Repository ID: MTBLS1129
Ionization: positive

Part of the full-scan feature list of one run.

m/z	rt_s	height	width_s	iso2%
529.811	233	7.7e4	3	-
531.057	233	7.3e4	2	-
545.821	233	5.4e4	2	-
547.058	233	4.9e4	1	-
525.554	233	4.7e4	2	-
516.567	233	3.9e4	2	-
525.338	233	3.7e4	2	-
695.411	233	3.2e4	2	-
546.070	233	3.2e4	2	-
535.308	233	3.1e4	2	-
682.075	233	2.5e4	2	-
512.062	233	2.3e4	2	-
532.306	233	2.1e4	2	-
527.806	233	1.6e4	3	-
526.805	233	1.5e4	1	-
626.382	233	1.2e4	2	-
694.435	233	1.1e4	2	-
517.548	233	1.0e4	2	-
532.557	233	7.8e4	2	-
532.807	233	6.4e4	2	-
694.114	233	3.4e4	3	-
537.583	233	2.6e4	2	-
511.815	233	2.2e4	2	-
721.419	233	2.1e4	2	-
682.757	233	1.5e4	2	-
139.987	233	9.8e3	71	-
536.825	233	1.4e5	2	-
540.596	233	1.2e5	2	-
541.834	233	1.2e5	2	-
536.087	233	1.1e5	2	-
718.736	233	9.2e4	2	-
540.824	233	7.7e4	2	-
708.103	233	6.7e4	2	-
556.829	233	6.6e4	2	-
542.062	233	6.3e4	2	-
536.559	233	4.8e4	2	-
536.340	233	4.4e4	2	-
558.317	233	3.4e4	2	-
546.315	233	3.4e4	1	-
720.759	233	2.1e4	2	-
